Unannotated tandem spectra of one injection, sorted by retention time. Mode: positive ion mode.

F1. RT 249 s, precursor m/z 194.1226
1) 79.053	0.062
2) 99.004	0.053
3) 101.954	0.056
4) 105.068	0.059
5) 107.048	0.442
6) 118.941	0.065
7) 121.089	0.056
8) 122.071	0.047
9) 135.044	1.000
10) 136.051	0.132
11) 164.900	0.048
12) 168.913	0.052
13) 176.893	0.050
14) 191.027	0.059
15) 194.120	0.050

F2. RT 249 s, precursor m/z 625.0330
1) 393.972	0.029
2) 415.973	0.021
3) 455.988	0.021
4) 475.994	0.027
5) 477.991	0.058
6) 540.005	0.104
7) 541.011	0.024
8) 558.016	0.040
9) 622.029	1.000
10) 623.031	0.175

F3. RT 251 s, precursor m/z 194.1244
1) 78.985	0.115
2) 80.048	0.067
3) 84.965	0.078
4) 90.904	0.103
5) 99.090	0.073
6) 107.049	0.287
7) 109.992	0.089
8) 120.980	0.073
9) 130.028	0.087
10) 134.891	0.099
11) 135.045	1.000
12) 136.044	0.147
13) 136.933	0.097
14) 142.924	0.069
15) 156.997	0.067
16) 160.084	0.069
17) 180.904	0.074
18) 194.125	0.073

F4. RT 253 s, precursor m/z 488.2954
1) 98.985	0.055
2) 173.023	0.055
3) 176.978	0.065
4) 182.974	0.068
5) 188.915	0.068
6) 216.095	0.058
7) 226.921	0.091
8) 228.174	0.060
9) 233.198	0.078
10) 271.858	0.075
11) 276.965	0.060
12) 314.279	0.133
13) 370.916	0.069
14) 379.404	0.084
15) 413.272	0.072
16) 417.041	0.060
17) 470.293	0.163
18) 488.300	1.000

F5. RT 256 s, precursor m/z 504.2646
1) 80.950	0.030
2) 84.078	0.025
3) 120.081	0.029
4) 123.082	0.024
5) 141.098	0.022
6) 154.961	0.021
7) 218.851	0.035
8) 220.906	0.022
9) 276.074	0.022
10) 313.277	0.027
11) 365.207	0.022
12) 384.953	0.026
13) 423.034	0.020
14) 442.264	0.044
15) 450.225	0.026
16) 486.249	0.177
17) 487.259	0.066
18) 504.263	1.000

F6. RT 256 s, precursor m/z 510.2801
1) 79.053	0.100
2) 97.989	0.087
3) 129.103	0.089
4) 217.043	0.093
5) 280.167	0.091
6) 320.805	0.100
7) 360.653	0.100
8) 394.701	0.114
9) 398.773	0.100
10) 406.069	0.087
11) 410.034	0.118
12) 434.807	0.093
13) 456.243	0.295
14) 463.538	0.093
15) 474.257	0.187
16) 485.684	0.095
17) 508.218	0.116
18) 510.284	1.000

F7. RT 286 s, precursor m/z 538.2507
1) 184.077	0.114
2) 224.968	0.114
3) 272.052	0.069
4) 310.907	0.081
5) 312.919	0.081
6) 332.910	0.078
7) 368.823	0.078
8) 385.921	0.067
9) 393.266	0.086
10) 406.817	0.083
11) 412.941	0.090
12) 415.846	0.097
13) 502.227	0.197
14) 506.235	0.083
15) 520.248	0.356
16) 521.241	0.131
17) 522.234	0.094
18) 538.253	1.000

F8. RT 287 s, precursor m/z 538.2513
1) 80.946	0.035
2) 84.958	0.036
3) 86.097	0.040
4) 100.991	0.037
5) 118.996	0.033
6) 242.880	0.040
7) 324.892	0.042
8) 327.944	0.032
9) 421.374	0.031
10) 459.771	0.035
11) 466.100	0.045
12) 502.224	0.132
13) 503.168	0.032
14) 503.222	0.047
15) 519.196	0.032
16) 520.238	0.235
17) 521.242	0.084
18) 538.250	1.000

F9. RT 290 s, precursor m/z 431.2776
1) 77.036	0.033
2) 119.087	0.044
3) 135.077	0.034
4) 164.920	0.041
5) 187.149	0.029
6) 194.112	0.032
7) 198.123	0.044
8) 216.936	0.034
9) 223.903	0.035
10) 224.890	0.034
11) 240.911	0.034
12) 241.933	0.033
13) 246.922	0.034
14) 279.203	0.030
15) 318.802	0.055
16) 366.734	0.034
17) 374.695	0.045
18) 431.273	1.000

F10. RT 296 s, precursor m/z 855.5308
1) 216.143	0.058
2) 355.265	0.166
3) 373.268	0.082
4) 431.288	0.111
5) 432.276	0.067
6) 447.243	0.759
7) 448.257	0.081
8) 451.187	0.078
9) 452.177	0.068
10) 456.250	0.048
11) 465.252	0.425
12) 466.260	0.118
13) 483.266	0.133
14) 552.245	0.052
15) 642.908	0.050
16) 651.887	0.082
17) 696.339	0.055
18) 855.529	1.000

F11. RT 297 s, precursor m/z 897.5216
1) 355.262	0.109
2) 356.266	0.057
3) 431.281	0.173
4) 432.277	0.103
5) 433.286	0.049
6) 453.257	0.215
7) 454.262	0.060
8) 454.293	0.054
9) 465.243	0.050
10) 489.237	1.000
11) 490.238	0.261
12) 491.232	0.370
13) 492.235	0.139
14) 493.240	0.044
15) 855.530	0.046
16) 856.529	0.073
17) 857.531	0.048
18) 861.548	0.068

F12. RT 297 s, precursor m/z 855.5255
1) 195.113	0.064
2) 337.257	0.106
3) 355.257	0.168
4) 399.050	0.074
5) 431.276	0.218
6) 432.270	0.065
7) 447.241	0.713
8) 448.249	0.131
9) 449.244	0.105
10) 465.252	0.718
11) 466.261	0.246
12) 467.259	0.140
13) 483.263	0.218
14) 484.270	0.163
15) 580.608	0.067
16) 611.344	0.079
17) 642.380	0.075
18) 855.528	1.000

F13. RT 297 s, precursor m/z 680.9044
1) 355.264	1.000
2) 356.267	0.314
3) 357.261	0.077
4) 373.278	0.150
5) 374.276	0.158
6) 410.759	0.056
7) 419.255	0.137
8) 437.278	0.100
9) 447.239	0.117
10) 448.212	0.048
11) 455.730	0.049
12) 456.266	0.056
13) 465.250	0.087
14) 483.258	0.077
15) 546.214	0.068
16) 615.399	0.060
17) 632.416	0.069
18) 651.887	0.069

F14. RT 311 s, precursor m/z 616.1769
1) 118.992	0.450
2) 120.084	0.350
3) 132.005	0.322
4) 139.017	0.350
5) 144.993	0.350
6) 327.967	0.450
7) 352.941	0.386
8) 370.112	0.343
9) 389.178	0.379
10) 393.970	0.486
11) 413.840	0.443
12) 453.170	0.386
13) 462.292	0.421
14) 498.164	0.386
15) 539.999	1.000
16) 555.247	0.400
17) 557.169	0.914
18) 616.174	0.886

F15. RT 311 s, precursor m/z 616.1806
1) 267.954	0.198
2) 291.948	0.242
3) 327.407	0.250
4) 331.963	0.226
5) 393.968	0.286
6) 394.971	0.198
7) 395.963	0.306
8) 413.972	0.226
9) 436.832	0.206
10) 455.987	0.282
11) 475.996	0.407
12) 477.987	0.327
13) 481.219	0.190
14) 484.858	0.230
15) 540.008	1.000
16) 557.153	0.500
17) 558.155	0.314
18) 616.176	0.617

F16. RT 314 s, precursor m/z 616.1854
1) 177.052	0.328
2) 185.954	0.301
3) 208.950	0.295
4) 242.960	0.339
5) 267.043	0.361
6) 287.950	0.388
7) 305.002	0.262
8) 329.958	0.284
9) 393.939	0.333
10) 455.998	0.268
11) 465.044	0.284
12) 475.981	0.328
13) 477.978	0.486
14) 481.807	0.399
15) 503.009	0.262
16) 540.009	1.000
17) 557.162	0.453
18) 558.008	0.535

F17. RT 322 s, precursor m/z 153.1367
1) 90.946	0.126
2) 97.931	0.072
3) 100.946	0.082
4) 105.069	0.062
5) 109.077	0.055
6) 116.967	0.092
7) 117.958	0.056
8) 122.095	0.087
9) 153.139	1.000

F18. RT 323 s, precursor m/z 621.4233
1) 269.936	0.048
2) 287.948	0.067
3) 289.944	0.074
4) 309.954	0.052
5) 331.956	0.066
6) 351.959	0.090
7) 393.971	0.233
8) 395.968	0.069
9) 413.974	0.122
10) 415.973	0.133
11) 416.956	0.046
12) 455.987	0.219
13) 457.985	0.065
14) 475.993	0.189
15) 477.990	0.405
16) 540.005	1.000
17) 541.009	0.152
18) 558.016	0.324

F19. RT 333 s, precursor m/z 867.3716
1) 110.070	0.022
2) 249.156	0.024
3) 250.154	0.025
4) 421.063	0.033
5) 433.092	0.034
6) 437.186	0.056
7) 453.167	1.000
8) 454.170	0.272
9) 455.166	0.145
10) 457.175	0.026
11) 534.981	0.024
12) 568.374	0.025
13) 627.875	0.022
14) 737.105	0.029

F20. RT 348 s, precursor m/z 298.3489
1) 99.992	0.094
2) 102.125	0.091
3) 102.974	0.082
4) 136.928	0.053
5) 185.216	0.064
6) 186.223	0.277
7) 195.983	0.030
8) 203.024	0.071
9) 207.077	0.048
10) 214.252	0.070
11) 219.005	0.057
12) 236.906	0.038
13) 237.103	0.070
14) 253.827	0.039
15) 282.282	0.059
16) 287.842	0.041
17) 292.890	0.068
18) 298.345	1.000

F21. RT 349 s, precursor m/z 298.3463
1) 80.949	0.031
2) 102.129	0.089
3) 109.008	0.030
4) 109.102	0.043
5) 110.973	0.048
6) 131.976	0.033
7) 149.941	0.030
8) 181.053	0.049
9) 186.224	0.448
10) 187.232	0.039
11) 189.059	0.037
12) 195.874	0.048
13) 214.253	0.044
14) 228.865	0.049
15) 235.868	0.031
16) 275.059	0.043
17) 283.125	0.035
18) 298.349	1.000

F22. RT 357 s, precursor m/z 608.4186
1) 163.148	0.031
2) 195.137	0.038
3) 215.182	0.036
4) 221.156	0.025
5) 321.260	0.027
6) 339.269	0.073
7) 357.280	1.000
8) 358.282	0.320
9) 359.284	0.039
10) 394.270	0.025
11) 403.769	0.039
12) 412.271	0.054
13) 413.234	0.042
14) 431.249	0.194
15) 449.259	0.280
16) 450.263	0.106
17) 467.270	0.156
18) 468.275	0.032

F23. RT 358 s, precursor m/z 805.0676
1) 357.279	0.073
2) 358.282	0.023
3) 415.282	1.000
4) 416.286	0.216
5) 417.290	0.023
6) 433.292	0.172
7) 434.296	0.038
8) 608.419	0.046
9) 608.920	0.038

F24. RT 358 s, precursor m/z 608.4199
1) 135.116	0.041
2) 161.136	0.030
3) 175.148	0.061
4) 195.138	0.041
5) 221.152	0.031
6) 243.209	0.041
7) 339.265	0.054
8) 357.280	1.000
9) 358.284	0.294
10) 359.288	0.037
11) 403.766	0.033
12) 412.268	0.040
13) 412.783	0.031
14) 415.291	0.032
15) 431.247	0.129
16) 449.256	0.204
17) 450.262	0.106
18) 467.267	0.193

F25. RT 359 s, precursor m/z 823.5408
1) 123.122	0.071
2) 411.199	0.076
3) 413.252	0.067
4) 415.281	0.065
5) 431.258	0.422
6) 432.252	0.115
7) 437.195	0.136
8) 437.268	0.095
9) 447.236	0.073
10) 449.263	0.231
11) 450.258	0.132
12) 451.265	0.084
13) 467.274	0.294
14) 468.279	0.120
15) 618.388	0.063
16) 619.404	0.067
17) 627.901	0.079
18) 823.537	1.000

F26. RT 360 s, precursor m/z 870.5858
1) 337.276	1.000
2) 338.277	0.176
3) 357.285	0.078
4) 417.248	0.067
5) 437.268	0.076
6) 460.280	0.193
7) 461.289	0.097
8) 465.178	0.082
9) 473.238	0.115
10) 474.239	0.099
11) 475.237	0.309
12) 475.791	0.120
13) 476.251	0.067
14) 478.293	0.706
15) 479.300	0.192
16) 627.396	0.064
17) 729.816	0.056
18) 839.510	0.066

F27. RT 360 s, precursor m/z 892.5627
1) 129.098	0.101
2) 198.077	0.114
3) 245.227	0.110
4) 322.148	0.114
5) 437.267	0.736
6) 439.226	0.112
7) 457.241	0.344
8) 496.755	0.122
9) 500.277	1.000
10) 501.270	0.257
11) 502.207	0.101
12) 504.261	0.118
13) 635.356	0.103
14) 707.372	0.112
15) 829.748	0.120
16) 836.932	0.101
17) 845.520	0.251
18) 846.537	0.165

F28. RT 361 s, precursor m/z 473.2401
1) 80.948	0.698
2) 109.102	0.126
3) 136.935	0.139
4) 140.072	0.198
5) 333.062	0.160
6) 337.200	0.183
7) 358.692	0.144
8) 393.206	0.160
9) 395.219	0.175
10) 413.239	0.590
11) 415.280	0.567
12) 416.285	0.186
13) 431.252	0.433
14) 433.289	0.232
15) 437.261	0.381
16) 448.228	0.126
17) 449.256	1.000
18) 467.266	0.425

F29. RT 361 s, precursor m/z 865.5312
1) 80.947	0.139
2) 117.076	0.079
3) 261.180	0.108
4) 337.279	0.081
5) 400.244	0.091
6) 437.263	0.479
7) 449.262	0.207
8) 473.240	1.000
9) 474.244	0.329
10) 475.236	0.426
11) 475.789	0.367
12) 476.297	0.291
13) 476.799	0.181
14) 478.293	0.093
15) 602.270	0.078
16) 614.735	0.088
17) 741.422	0.090
18) 824.542	0.110

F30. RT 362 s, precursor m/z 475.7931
1) 80.946	0.382
2) 104.106	0.423
3) 158.037	0.183
4) 184.073	0.375
5) 240.104	0.450
6) 271.144	0.241
7) 280.148	1.000
8) 289.151	0.264
9) 337.206	0.492
10) 413.236	0.319
11) 415.286	0.646
12) 416.285	0.270
13) 431.248	0.461
14) 437.264	0.162
15) 449.260	0.523
16) 467.274	0.282
17) 473.196	0.251
18) 473.228	0.182

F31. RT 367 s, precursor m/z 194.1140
1) 77.041	0.093
2) 79.055	0.079
3) 96.091	0.064
4) 100.991	0.056
5) 107.048	1.000
6) 108.053	0.086
7) 108.913	0.069
8) 109.928	0.051
9) 115.945	0.093
10) 128.925	0.084
11) 131.954	0.125
12) 135.043	0.955
13) 136.049	0.064
14) 140.949	0.052
15) 153.062	0.074
16) 156.098	0.061
17) 156.999	0.071
18) 167.062	0.098

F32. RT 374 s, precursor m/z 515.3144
1) 86.096	0.025
2) 104.107	0.467
3) 109.101	0.020
4) 146.984	0.143
5) 184.070	0.021
6) 300.107	0.026
7) 313.273	0.062
8) 415.218	0.028
9) 457.362	0.021
10) 459.248	1.000
11) 460.253	0.104
12) 461.252	0.044
13) 478.324	0.038

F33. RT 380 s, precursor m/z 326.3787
1) 91.053	0.067
2) 104.911	0.049
3) 107.052	0.064
4) 112.989	0.047
5) 152.992	0.053
6) 161.134	0.060
7) 163.007	0.053
8) 183.074	0.082
9) 186.222	0.156
10) 187.228	0.053
11) 212.044	0.061
12) 228.897	0.052
13) 243.886	0.079
14) 265.171	0.099
15) 268.261	0.065
16) 281.899	0.052
17) 301.009	0.044
18) 326.381	1.000

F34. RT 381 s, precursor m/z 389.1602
1) 91.053	0.310
2) 92.061	0.117
3) 185.957	0.107
4) 211.026	0.411
5) 229.035	0.690
6) 230.040	0.172
7) 247.048	1.000
8) 248.044	0.236
9) 249.042	0.314
10) 269.044	0.127
11) 287.059	0.523
12) 288.067	0.164
13) 289.059	0.109
14) 305.066	0.552
15) 308.042	0.103
16) 323.072	0.439
17) 324.085	0.109
18) 347.121	0.103

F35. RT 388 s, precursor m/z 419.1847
1) 80.949	0.065
2) 83.062	0.076
3) 95.092	0.124
4) 153.063	0.115
5) 155.965	0.096
6) 157.199	0.120
7) 158.967	0.078
8) 189.127	0.100
9) 203.052	0.115
10) 221.058	0.168
11) 251.087	0.150
12) 254.848	0.072
13) 263.200	0.159
14) 291.152	0.107
15) 303.855	0.083
16) 321.142	0.161
17) 333.168	0.065
18) 419.180	1.000

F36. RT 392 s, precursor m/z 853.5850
1) 117.960	0.091
2) 279.008	0.108
3) 284.011	0.137
4) 377.185	0.101
5) 386.756	0.106
6) 405.151	0.091
7) 546.355	0.091
8) 558.293	0.113
9) 560.128	0.096
10) 626.764	0.123
11) 631.065	0.094
12) 673.600	0.130
13) 724.650	0.091
14) 792.035	0.176
15) 794.610	0.214
16) 795.590	0.149
17) 851.596	0.094
18) 853.581	1.000

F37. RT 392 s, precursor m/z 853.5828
1) 117.962	0.115
2) 157.089	0.079
3) 184.887	0.175
4) 264.273	0.081
5) 301.152	0.144
6) 385.182	0.096
7) 491.005	0.079
8) 500.025	0.081
9) 520.809	0.087
10) 567.333	0.102
11) 575.825	0.088
12) 620.077	0.077
13) 670.600	0.106
14) 679.135	0.075
15) 768.547	0.079
16) 798.963	0.088
17) 851.474	0.083
18) 853.589	1.000

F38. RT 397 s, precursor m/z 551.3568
1) 121.104	0.078
2) 184.072	0.196
3) 184.894	0.115
4) 185.888	0.091
5) 199.120	0.095
6) 213.087	0.088
7) 250.250	0.089
8) 264.270	0.257
9) 265.275	0.114
10) 283.285	0.112
11) 303.121	0.082
12) 343.130	0.095
13) 345.234	0.177
14) 360.759	0.102
15) 448.085	0.088
16) 489.274	0.091
17) 519.845	0.089
18) 551.353	1.000

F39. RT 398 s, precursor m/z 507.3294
1) 116.986	0.102
2) 121.030	0.088
3) 123.120	0.090
4) 139.078	0.104
5) 149.134	0.090
6) 154.090	0.084
7) 159.009	0.104
8) 186.083	0.100
9) 213.063	0.094
10) 245.147	0.106
11) 252.125	0.130
12) 260.124	0.128
13) 385.015	0.088
14) 411.093	0.094
15) 448.694	0.090
16) 449.205	0.092
17) 483.239	0.092
18) 507.325	1.000

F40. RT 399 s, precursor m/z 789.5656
1) 80.940	0.053
2) 86.094	0.060
3) 109.101	0.048
4) 129.097	0.055
5) 183.848	0.056
6) 184.073	1.000
7) 226.955	0.058
8) 278.898	0.050
9) 281.197	0.063
10) 362.925	0.062
11) 398.252	0.053
12) 403.131	0.053
13) 442.142	0.066
14) 484.174	0.056
15) 632.372	0.058
16) 698.777	0.057
17) 701.183	0.064
18) 789.562	0.728

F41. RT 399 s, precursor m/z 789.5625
1) 104.106	0.039
2) 125.003	0.046
3) 184.074	1.000
4) 185.074	0.045
5) 199.915	0.040
6) 220.976	0.035
7) 243.210	0.040
8) 310.942	0.035
9) 338.251	0.035
10) 397.276	0.050
11) 425.339	0.042
12) 435.148	0.037
13) 452.803	0.051
14) 464.728	0.036
15) 641.092	0.035
16) 669.133	0.038
17) 688.238	0.040
18) 789.573	0.387

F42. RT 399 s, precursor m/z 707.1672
1) 86.097	0.088
2) 118.969	0.121
3) 156.952	0.138
4) 177.113	0.127
5) 184.073	0.996
6) 185.029	0.103
7) 185.079	0.151
8) 223.214	0.110
9) 237.102	0.092
10) 248.098	0.110
11) 289.136	0.092
12) 300.046	0.094
13) 323.167	0.118
14) 519.282	0.103
15) 635.434	0.096
16) 639.063	0.096
17) 693.483	0.132
18) 707.168	1.000

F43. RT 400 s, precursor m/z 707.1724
1) 120.988	0.069
2) 184.073	1.000
3) 185.083	0.134
4) 186.078	0.103
5) 226.956	0.112
6) 251.120	0.079
7) 346.808	0.083
8) 355.276	0.124
9) 358.148	0.076
10) 378.300	0.072
11) 386.046	0.076
12) 386.773	0.088
13) 494.266	0.083
14) 515.336	0.114
15) 704.441	0.088
16) 705.472	0.126
17) 705.548	0.071
18) 707.169	0.745

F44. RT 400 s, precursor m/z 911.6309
1) 231.140	0.091
2) 251.180	0.128
3) 403.164	0.113
4) 427.173	0.104
5) 531.965	0.093
6) 614.293	0.111
7) 644.005	0.102
8) 653.338	0.091
9) 662.038	0.091
10) 674.290	0.104
11) 688.429	0.095
12) 753.060	0.106
13) 754.456	0.155
14) 770.968	0.100
15) 794.625	0.130
16) 796.632	0.139
17) 849.015	0.102
18) 911.627	1.000

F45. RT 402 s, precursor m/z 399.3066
1) 75.946	0.064
2) 83.083	0.070
3) 91.053	0.080
4) 101.059	0.079
5) 121.098	0.070
6) 129.078	0.067
7) 135.045	0.072
8) 153.092	0.070
9) 165.000	0.070
10) 210.906	0.075
11) 272.062	0.072
12) 272.180	0.080
13) 285.210	0.065
14) 298.272	0.152
15) 298.915	0.117
16) 299.285	0.072
17) 377.017	0.084
18) 399.310	1.000

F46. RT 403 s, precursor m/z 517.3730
1) 128.952	0.078
2) 136.036	0.054
3) 136.122	0.044
4) 192.181	0.035
5) 225.037	0.040
6) 230.979	0.035
7) 248.959	0.055
8) 264.263	0.058
9) 285.270	0.050
10) 313.280	0.041
11) 341.306	0.060
12) 342.204	0.048
13) 358.115	0.051
14) 363.161	0.079
15) 395.794	0.056
16) 459.179	0.080
17) 459.250	0.054
18) 517.375	1.000

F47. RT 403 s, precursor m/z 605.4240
1) 109.097	0.196
2) 145.907	0.122
3) 184.894	0.130
4) 194.023	0.098
5) 200.952	0.242
6) 214.200	0.090
7) 231.022	0.103
8) 240.859	0.095
9) 252.829	0.128
10) 268.886	0.095
11) 322.235	0.095
12) 360.132	0.120
13) 425.144	0.122
14) 450.180	0.098
15) 499.310	0.122
16) 557.236	0.098
17) 602.377	0.109
18) 605.428	1.000

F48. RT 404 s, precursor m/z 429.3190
1) 76.954	0.036
2) 90.975	0.036
3) 120.082	0.039
4) 147.121	0.054
5) 158.967	0.052
6) 169.033	0.045
7) 184.071	0.052
8) 215.886	0.042
9) 226.950	0.039
10) 233.893	0.033
11) 325.290	0.042
12) 329.098	0.038
13) 339.910	0.068
14) 385.279	0.050
15) 389.221	0.050
16) 422.267	0.038
17) 427.344	0.035
18) 429.320	1.000

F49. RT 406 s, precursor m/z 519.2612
1) 104.107	0.158
2) 120.989	0.083
3) 151.077	0.092
4) 184.075	0.154
5) 189.034	0.087
6) 191.179	0.132
7) 221.119	0.076
8) 251.042	0.076
9) 264.267	0.234
10) 266.278	0.074
11) 267.073	0.091
12) 317.202	0.082
13) 363.333	0.116
14) 469.110	0.089
15) 516.285	0.118
16) 517.328	0.140
17) 517.369	0.330
18) 519.256	1.000

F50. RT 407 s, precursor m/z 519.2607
1) 83.088	0.105
2) 107.086	0.113
3) 120.987	0.093
4) 180.918	0.087
5) 184.069	0.164
6) 195.061	0.097
7) 199.095	0.105
8) 209.058	0.087
9) 256.253	0.097
10) 264.273	0.762
11) 282.276	0.143
12) 317.133	0.113
13) 343.069	0.095
14) 363.167	0.099
15) 432.221	0.093
16) 480.775	0.093
17) 517.368	0.115
18) 519.261	1.000

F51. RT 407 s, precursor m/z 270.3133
1) 95.086	0.035
2) 159.191	0.049
3) 162.098	0.040
4) 168.075	0.046
5) 186.222	0.438
6) 200.074	0.048
7) 200.107	0.049
8) 210.083	0.045
9) 212.856	0.035
10) 239.983	0.033
11) 254.234	0.038
12) 270.317	1.000

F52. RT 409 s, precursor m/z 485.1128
1) 83.085	0.077
2) 147.033	0.051
3) 170.045	0.056
4) 173.095	0.071
5) 225.047	0.060
6) 225.069	0.089
7) 226.954	0.051
8) 240.234	0.061
9) 286.839	0.059
10) 323.818	0.051
11) 325.148	0.066
12) 359.112	0.059
13) 374.187	0.055
14) 375.177	0.067
15) 377.239	0.055
16) 437.259	0.092
17) 470.318	0.052
18) 485.115	1.000

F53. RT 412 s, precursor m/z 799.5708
1) 184.074	0.883
2) 187.150	0.039
3) 208.073	0.030
4) 209.132	0.038
5) 227.182	0.034
6) 264.935	0.039
7) 337.252	0.050
8) 355.265	1.000
9) 356.268	0.251
10) 357.273	0.060
11) 374.280	0.087
12) 399.033	0.034
13) 574.036	0.032
14) 709.530	0.046
15) 710.516	0.037
16) 727.529	0.046
17) 746.543	0.032
18) 795.558	0.032

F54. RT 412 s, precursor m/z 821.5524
1) 104.105	0.049
2) 134.095	0.033
3) 158.963	0.047
4) 184.073	0.987
5) 185.076	0.130
6) 191.026	0.039
7) 196.140	0.037
8) 299.066	0.064
9) 304.043	0.039
10) 373.238	0.032
11) 432.291	0.039
12) 505.237	0.037
13) 569.486	0.032
14) 639.601	0.045
15) 642.610	0.034
16) 751.437	0.031
17) 818.576	0.033
18) 821.552	1.000

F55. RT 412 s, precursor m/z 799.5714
1) 124.994	0.057
2) 171.118	0.046
3) 184.073	1.000
4) 226.952	0.086
5) 239.015	0.054
6) 245.155	0.127
7) 264.280	0.055
8) 286.833	0.049
9) 337.268	0.067
10) 353.261	0.053
11) 354.263	0.050
12) 355.263	0.697
13) 356.196	0.055
14) 356.267	0.109
15) 373.272	0.071
16) 511.996	0.050
17) 634.970	0.050
18) 661.607	0.051

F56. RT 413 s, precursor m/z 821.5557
1) 80.948	0.029
2) 179.069	0.033
3) 184.073	1.000
4) 185.077	0.066
5) 193.198	0.030
6) 238.955	0.034
7) 282.281	0.118
8) 341.081	0.027
9) 357.142	0.028
10) 415.813	0.030
11) 431.275	0.044
12) 479.194	0.030
13) 638.607	0.095
14) 641.575	0.030
15) 766.584	0.074
16) 767.569	0.037
17) 818.695	0.059
18) 821.554	0.283

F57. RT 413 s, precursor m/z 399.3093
1) 105.069	0.062
2) 131.053	0.071
3) 133.973	0.057
4) 143.105	0.057
5) 175.119	0.071
6) 177.007	0.087
7) 180.029	0.057
8) 184.110	0.057
9) 184.886	0.057
10) 199.980	0.071
11) 203.139	0.056
12) 212.204	0.074
13) 262.074	0.072
14) 298.274	0.409
15) 299.281	0.181
16) 311.294	0.060
17) 358.298	0.069
18) 399.307	1.000

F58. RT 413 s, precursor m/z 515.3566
1) 91.052	0.113
2) 141.127	0.072
3) 175.031	0.093
4) 217.969	0.089
5) 233.151	0.074
6) 242.843	0.093
7) 256.260	0.108
8) 264.267	0.352
9) 282.276	0.140
10) 283.256	0.081
11) 301.136	0.072
12) 329.226	0.081
13) 429.312	0.079
14) 448.306	0.085
15) 453.274	0.117
16) 459.355	0.174
17) 512.503	0.112
18) 515.359	1.000

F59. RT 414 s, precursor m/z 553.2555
1) 128.954	0.093
2) 152.117	0.060
3) 162.906	0.052
4) 163.074	0.058
5) 170.104	0.059
6) 198.972	0.121
7) 207.974	0.047
8) 265.258	0.068
9) 271.093	0.051
10) 327.914	0.046
11) 416.326	0.056
12) 437.255	0.056
13) 478.142	0.048
14) 549.273	0.062
15) 550.576	0.069
16) 550.629	0.181
17) 551.634	0.184
18) 553.255	1.000

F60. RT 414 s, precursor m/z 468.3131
1) 80.947	0.511
2) 120.079	0.534
3) 184.887	0.511
4) 206.943	0.466
5) 213.247	0.727
6) 315.813	0.648
7) 319.083	0.591
8) 322.354	0.750
9) 327.320	0.682
10) 362.266	0.580
11) 363.274	0.591
12) 373.265	0.489
13) 377.930	0.511
14) 404.315	1.000
15) 425.365	0.511
16) 428.263	0.534
17) 430.298	0.511
18) 443.216	0.511

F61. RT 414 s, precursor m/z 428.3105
1) 81.068	0.403
2) 83.064	0.403
3) 90.977	1.000
4) 118.069	0.432
5) 120.081	0.914
6) 124.037	0.252
7) 158.002	0.410
8) 158.964	0.460
9) 173.037	0.259
10) 183.142	0.360
11) 186.942	0.281
12) 211.194	0.324
13) 217.194	0.683
14) 245.079	0.374
15) 252.916	0.237
16) 297.090	0.309
17) 426.289	0.295
18) 428.312	0.690

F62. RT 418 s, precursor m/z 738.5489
1) 99.084	0.023
2) 129.094	0.021
3) 138.056	0.019
4) 184.074	0.211
5) 311.143	0.024
6) 336.944	0.032
7) 431.281	0.020
8) 467.128	0.021
9) 492.388	0.024
10) 533.321	0.021
11) 576.481	0.024
12) 652.423	0.021
13) 673.500	0.065
14) 718.450	0.020
15) 735.483	0.021
16) 735.532	0.034
17) 736.513	0.026
18) 738.549	1.000

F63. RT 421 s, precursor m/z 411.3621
1) 80.946	0.597
2) 113.059	0.278
3) 123.082	0.319
4) 156.139	0.333
5) 157.104	0.361
6) 169.052	0.306
7) 216.097	0.326
8) 226.929	0.389
9) 245.935	0.292
10) 251.185	0.292
11) 252.271	0.368
12) 298.272	1.000
13) 299.241	0.264
14) 299.281	0.479
15) 313.283	0.271
16) 351.193	0.375
17) 368.297	0.271
18) 371.157	0.403

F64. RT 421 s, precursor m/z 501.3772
1) 90.977	0.095
2) 137.001	0.038
3) 137.098	0.034
4) 158.965	0.101
5) 184.896	0.048
6) 203.107	0.058
7) 226.948	0.066
8) 252.870	0.050
9) 254.905	0.042
10) 287.128	0.036
11) 327.187	0.038
12) 339.288	0.034
13) 343.228	0.032
14) 431.256	0.038
15) 438.214	0.033
16) 498.412	0.041
17) 499.375	0.051
18) 501.379	1.000

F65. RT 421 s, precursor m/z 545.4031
1) 85.098	0.080
2) 86.099	0.076
3) 116.072	0.097
4) 128.954	0.104
5) 186.023	0.069
6) 204.989	0.086
7) 205.096	0.140
8) 218.999	0.086
9) 226.879	0.158
10) 226.952	0.082
11) 260.084	0.100
12) 349.238	0.071
13) 357.150	0.082
14) 392.293	0.071
15) 399.223	0.076
16) 446.293	0.071
17) 542.549	0.076
18) 545.410	1.000

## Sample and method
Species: Gardnerella vaginalis
Acquired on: maXis
Study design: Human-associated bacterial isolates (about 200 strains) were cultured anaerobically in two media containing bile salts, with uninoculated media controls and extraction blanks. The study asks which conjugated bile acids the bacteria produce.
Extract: methanol
Medium: fecal culture medium with bile salts
Method: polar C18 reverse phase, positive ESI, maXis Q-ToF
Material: bacterial culture
Time: 72 h anaerobic incubation
Strain: Gardnerella vaginalis JCP8151B
Data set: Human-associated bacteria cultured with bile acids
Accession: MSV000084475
